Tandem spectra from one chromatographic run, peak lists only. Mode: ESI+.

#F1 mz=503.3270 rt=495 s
strong (>30%): 389.255 503.328
medium (5-30%): 91.058 105.073 133.105 149.102 390.259 441.322 459.335 460.327 485.320 486.320
weak (<5%): 83.089 85.032 85.068 93.073 107.094 109.066 111.084 134.108 137.059 153.098 253.157 279.169 291.186 292.185 309.190 359.195 360.259 371.226 391.266 405.232 441.366 442.318 442.343 443.335

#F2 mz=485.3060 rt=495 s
strong (>30%): 91.058 133.106
medium (5-30%): 105.075 134.108
weak (<5%): 104.066 147.086

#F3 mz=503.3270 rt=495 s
strong (>30%): 389.256 441.325 503.328
medium (5-30%): 91.054 133.104 149.103 309.198 390.259 459.337 485.313
weak (<5%): 91.061 134.037 134.110 153.098 171.113 291.182 360.260 378.260 391.266 442.295 442.333 443.341 460.347 486.319

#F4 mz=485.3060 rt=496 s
strong (>30%): 91.057 133.106
medium (5-30%): 105.074 134.111
weak (<5%): 92.059

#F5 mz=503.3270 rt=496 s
strong (>30%): 389.254 503.325
medium (5-30%): 309.190 390.257 441.322 442.326 459.334 460.331 485.316
weak (<5%): 133.106 149.101 161.063 360.252 379.263 404.227 416.856 486.314

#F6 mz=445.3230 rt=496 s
strong (>30%): 91.058 93.073 105.075 117.074 119.089 129.074 131.089 143.092 145.104 157.107 159.122 171.121 183.126 195.118 197.139 209.138 235.151
medium (5-30%): 95.090 107.092 133.105 135.123 142.083 147.124 155.091 169.106 181.109 182.111 193.112 211.157 221.141 223.151 237.168 249.171 251.189 275.190 445.325

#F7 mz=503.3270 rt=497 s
strong (>30%): 389.256 441.324 503.328
medium (5-30%): 133.108 309.192 390.264 442.327 459.337 485.308 486.319
weak (<5%): 111.083 310.195 376.062 391.267 460.337

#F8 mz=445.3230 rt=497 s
strong (>30%): 91.057 93.075 95.090 105.074 107.089 117.075 119.089 128.066 131.090 133.105 143.089 145.103 156.096 157.108 159.122 166.086 169.104 170.114 181.106 183.123 185.143 187.927 195.121 197.137 209.142 221.134 239.184 281.167
medium (5-30%): 129.076 155.092 168.096 173.136 222.143 223.154 245.138 275.184

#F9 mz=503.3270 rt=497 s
strong (>30%): 389.257 503.324
medium (5-30%): 309.188 390.257 441.323 459.330 460.340 485.313
weak (<5%): 133.104 176.083 310.191 389.293 390.339 391.272 442.324 459.356 486.287 486.319

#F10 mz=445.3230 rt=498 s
strong (>30%): 91.059 93.077 95.089 105.073 107.088 119.091 129.072 131.092 133.106 143.089 145.106 147.116 157.106 167.092 169.103 171.121 179.090 183.125 185.137 195.119 197.138 209.138 221.138 223.158 236.156
medium (5-30%): 135.123 155.092 156.098 159.120 173.135 205.110 207.121 211.150 222.144 233.138 274.176

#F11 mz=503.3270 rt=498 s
strong (>30%): 389.255 441.327 503.327
medium (5-30%): 91.060 133.107 390.258 442.329 459.328 459.353 475.992 485.315
weak (<5%): 67.058 77.044 81.074 97.067 105.073 129.080 131.084 145.104 147.084 149.100 157.105 159.083 203.133 213.138 245.118 265.176 290.004 291.182 309.202 310.196 423.300 442.384 442.433 443.332 487.312

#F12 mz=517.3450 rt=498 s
strong (>30%): 517.345
medium (5-30%): 72.082 86.104 97.104 98.979 102.057 122.115 133.108 141.127 147.046 149.099 153.078 155.125 188.090 199.190 212.198 213.163 224.226 226.226 227.174 239.127 242.169 264.987 281.192 312.287 356.243 363.188 377.940 393.251 454.370 456.816 459.804 469.358 475.033 475.813 485.306

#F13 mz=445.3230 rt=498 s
strong (>30%): 91.058 93.074 95.094 105.073 107.093 119.091 131.089 133.104 134.112 143.091 144.091 145.106 147.122 157.105 159.122 169.107 171.128 173.138 181.108 182.116 183.118 195.125 196.135
medium (5-30%): 97.072 117.074 135.119 146.115 170.112 197.141 221.141 223.160 229.114 235.161 240.183 247.165 331.246

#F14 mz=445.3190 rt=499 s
strong (>30%): 91.059 93.075 105.074 117.073 119.088 129.068 131.091 133.108 143.092 145.106 146.110 159.125 183.123 185.138 195.122 197.144 209.141 221.141 247.159
medium (5-30%): 95.089 107.087 115.057 128.064 142.081 147.121 158.113 171.123 194.109 199.156 207.127 223.158 235.154 237.167 303.218 390.098 403.109

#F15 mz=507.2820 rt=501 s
strong (>30%): 507.285
weak (<5%): 91.055 95.017 105.074 115.062 119.143 123.080 133.098 133.109 147.092 147.127 170.091 199.098 199.187 232.082 247.050 257.169 268.985 273.114 279.131 292.984 307.979 309.859 313.029 330.879 332.157 339.856 345.791 346.840 359.186 359.209 370.183 390.091 404.800 406.241 425.809

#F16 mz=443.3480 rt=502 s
strong (>30%): 443.344
medium (5-30%): 79.055 91.058 93.074 95.093 105.071 117.074 119.091 121.109 129.074 131.088 133.107 143.087 145.105 147.121 159.126 169.112 171.123 181.105 183.124 195.121 208.127 303.215
weak (<5%): 81.079 109.105 127.058 128.068 130.083 156.100 173.132 189.147 199.160 209.138 222.146 235.156 289.199

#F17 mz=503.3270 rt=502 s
strong (>30%): 105.065 133.101 143.085 326.301 389.256 390.246 461.357 503.323
medium (5-30%): 85.033 92.062 93.082 94.074 95.051 111.083 135.046 140.007 145.084 145.102 149.100 150.095 161.024 175.955 177.129 183.122 203.052 211.109 219.116 225.173 235.105 257.124 264.277 278.981 328.913 347.828 400.102 458.095

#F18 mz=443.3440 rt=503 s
strong (>30%): 443.347
medium (5-30%): 91.060 93.066 95.090 105.074 107.089 119.087 131.090 143.089 145.104 171.123 195.122 197.145 223.158
weak (<5%): 79.054 142.081 143.098 157.108 163.077 165.075 169.106 173.139 185.137 187.133 206.115 209.142 219.121 221.139 222.148 224.154 236.163 237.175 240.185 249.181 261.135 273.168

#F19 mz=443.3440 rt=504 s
strong (>30%): 443.346
medium (5-30%): 81.077 91.060 105.074 121.110 129.071 131.087 143.092 145.103 155.089 159.122 169.106 185.140 209.140 235.151 277.203
weak (<5%): 79.057 95.089 117.076 119.091 128.069 142.074 147.120 158.109 166.082 171.118 181.100 197.144 199.145 205.111 211.150 223.162 233.139 249.176 293.243 421.770

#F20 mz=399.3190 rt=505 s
strong (>30%): 399.320
medium (5-30%): 72.094 79.047 84.049 130.059 135.125 205.101 246.094 315.037
weak (<5%): 71.090 82.070 88.080 95.088 118.915 120.075 138.141 143.090 159.110 166.083 170.047 181.068 187.153 217.110 240.259 242.206 284.063 294.161 296.302 296.939 315.001 360.837 383.119

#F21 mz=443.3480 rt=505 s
strong (>30%): 443.344
medium (5-30%): 91.059 93.074 105.074 107.089 117.075 121.106 129.071 130.081 133.106 143.091 145.107 147.125 155.089 157.106 171.122 183.123 195.123 209.144 210.140 221.891 279.214 317.173
weak (<5%): 81.073 103.061 131.093 141.070 142.083 181.107 197.140 219.117 237.176 265.205 332.247 366.804 428.116

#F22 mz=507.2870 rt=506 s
strong (>30%): 507.288
medium (5-30%): 334.021 390.089
weak (<5%): 95.090 105.069 114.096 131.090 134.110 145.106 173.127 175.095 181.986 182.116 192.145 227.966 251.943 264.980 277.987 291.064 292.976 294.014 302.979 305.992 348.046 359.195 360.192 360.206 364.097 371.189 376.130 380.927 381.099 391.091 397.964 434.119 501.706

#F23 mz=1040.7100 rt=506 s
strong (>30%): 356.252 469.339
medium (5-30%): 86.099 199.187 201.130 227.182 328.196 328.256 357.255 441.281 470.343 582.426 685.466
weak (<5%): 226.221 229.126 338.240 342.208

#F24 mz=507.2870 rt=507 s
strong (>30%): 507.284
medium (5-30%): 91.054 334.019 390.090 391.088
weak (<5%): 86.101 92.062 93.070 95.011 95.087 112.032 115.045 126.986 131.057 133.039 151.047 155.093 171.118 198.962 223.957 237.126 258.017 273.114 305.986 309.066 319.974 361.850 369.955 377.138 384.321 408.098 409.946 417.103 435.182 470.010 497.605

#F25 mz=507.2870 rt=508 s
strong (>30%): 507.282
medium (5-30%): 102.054 145.112 169.982 181.175 183.120 253.960 275.257 292.982 319.971 390.075 434.114 474.814
weak (<5%): 91.060 117.072 131.091 155.101 161.132 181.077 184.135 218.130 225.176 245.098 250.097 250.961 262.039 293.994 320.009 326.916 377.084 431.326 435.113 447.362 460.375

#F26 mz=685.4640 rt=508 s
strong (>30%): 86.101 183.116 199.186 201.129 227.183
medium (5-30%): 88.047 132.105 141.114 150.081 181.104 185.174 200.187 201.198 215.111 226.223 229.129 230.127 245.195 267.241 283.278 296.195 328.199 329.216 346.203 386.918 390.085 392.276 395.284 396.272 414.292 443.290 454.025 455.300 510.378 605.439 625.442

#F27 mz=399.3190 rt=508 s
strong (>30%): 399.320
medium (5-30%): 84.047
weak (<5%): 70.067 83.092 84.056 95.091 102.062 109.105 121.112 122.038 130.050 137.012 158.874 158.883 183.123 217.122 218.116 265.848 281.064 283.270 296.310

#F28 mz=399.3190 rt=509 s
strong (>30%): 399.319
medium (5-30%): 74.065 98.106 381.230
weak (<5%): 69.075 84.047 95.094 112.051 130.059 131.056 153.055 171.133 178.123 179.100 184.085 248.251 254.895 283.033 296.305 298.122 311.057 325.936 357.250

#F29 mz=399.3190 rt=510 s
strong (>30%): 399.320
medium (5-30%): 165.080 185.136 207.119 281.064
weak (<5%): 84.044 84.050 97.070 107.091 109.109 116.055 117.075 122.072 144.070 169.138 175.078 181.109 193.143 197.132 217.109 279.300 297.302 303.168 309.060 315.234

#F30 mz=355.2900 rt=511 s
strong (>30%): 74.064 102.058 120.070
medium (5-30%): 61.012 75.035 81.073 83.090 84.046 85.050 86.057 88.026 93.073 95.084 95.094 99.069 129.065 136.933 167.095 268.152 294.278
weak (<5%): 56.055 78.011 79.058 97.050 97.105 116.057 121.072 133.100 180.179 202.132 253.891 254.872 278.896

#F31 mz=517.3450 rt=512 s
strong (>30%): 84.047 86.101 199.188 517.349
medium (5-30%): 81.074 83.049 93.074 97.074 102.060 105.075 124.030 141.107 147.046 154.162 155.130 201.130 207.042 243.122 251.042 252.057 280.106 289.042 295.078 297.009 306.116 307.114 309.165 310.231 328.249 356.227 391.104 393.239 473.344 485.299 486.317 487.330

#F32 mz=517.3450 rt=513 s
strong (>30%): 517.340
medium (5-30%): 84.049 86.103 102.057 147.080 155.127 183.121 198.107 199.184 209.190 226.228 254.134 356.254 441.333 487.332
weak (<5%): 107.084 135.129 142.054 146.067 159.100 186.119 200.171 227.108 227.180 240.115 251.047 252.047 305.228 328.264 333.978 344.188 351.092 362.209 443.330 473.340 487.312

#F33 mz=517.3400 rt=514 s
strong (>30%): 517.338
medium (5-30%): 86.100 102.058 148.048 199.190 201.127 223.184 255.183 310.228 361.226 473.351 485.304 485.331 487.337
weak (<5%): 87.102 93.075 145.105 183.086 209.189 221.131 225.200 227.180 237.181 245.191 248.114 251.053 254.137 257.152 261.163 265.169 294.966 312.158 314.307 408.050 459.819 505.216

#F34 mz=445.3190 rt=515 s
strong (>30%): 91.058 105.075 107.091 109.108 119.088 131.086 133.104 143.090 145.107 155.091 157.107 173.138 181.106 209.137
medium (5-30%): 93.074 95.082 117.075 135.097 135.127 144.097 159.120 163.084 167.094 169.105 171.128 183.128 195.126 207.123 210.145 211.155 223.155 225.174 251.180 262.168 292.227 335.207

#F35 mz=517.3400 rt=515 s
strong (>30%): 86.100 517.343
medium (5-30%): 72.086 84.051 112.085 130.048 133.085 138.094 142.108 147.048 154.166 156.110 157.099 161.064 181.133 201.130 202.135 223.180 254.134 255.142 258.118 325.137 361.217 394.256 412.196 443.322 445.361 473.363 474.351 487.270 487.332 488.340 492.145 514.201
weak (<5%): 166.036 252.057

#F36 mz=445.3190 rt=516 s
strong (>30%): 79.059 91.058 93.074 105.078 119.090 129.074 131.093 133.106 143.087 145.106 155.089 157.103 159.122 169.105 181.109 183.123 185.137 195.121 196.125 197.140
medium (5-30%): 117.073 121.109 128.067 135.124 141.077 146.099 147.117 167.090 171.122 171.815 178.087 187.153 209.141 223.155 234.143 293.771

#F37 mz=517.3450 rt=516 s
strong (>30%): 517.338
medium (5-30%): 128.060 185.174 199.186 201.099 201.124 223.172 227.183 229.123 308.114 361.226 443.349 444.321 473.354 487.327
weak (<5%): 121.105 124.080 183.119 193.238 215.146 216.145 222.059 222.189 268.153 289.163 323.265 352.215 370.222 377.262 394.253 403.116 420.308 457.330 471.139 485.301 486.319

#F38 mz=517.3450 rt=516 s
strong (>30%): 86.101 517.341
medium (5-30%): 69.081 72.085 84.046 132.105 133.027 149.107 154.172 199.180 199.193 201.132 202.123 223.177 236.209 251.062 271.182 285.137 404.257 419.264 435.834 447.399 452.015 457.321 473.349 474.368 474.822 485.302 485.333
weak (<5%): 102.055 138.092 223.166 281.226 339.301 371.224 412.803

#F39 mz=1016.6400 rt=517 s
strong (>30%): 1016.647
medium (5-30%): 707.441
weak (<5%): 311.684 391.279 463.263 481.277 564.347 576.371 594.360 595.361 629.437 675.465 684.474 700.480 701.486 708.453 772.466 773.461 790.480 791.463 903.567 904.560 905.555 944.667 945.646 988.632

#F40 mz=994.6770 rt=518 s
strong (>30%): 199.189 227.184 310.205 328.220 423.295 441.290 685.449
medium (5-30%): 86.104 132.110 183.116 198.189 201.131 228.182 229.126 243.142 245.193 282.231 283.212 296.203 311.208 325.185 328.183 328.196 329.220 342.208 370.200 396.260 423.270 443.243 459.295 509.356 510.337 536.380 554.386 653.455 669.422
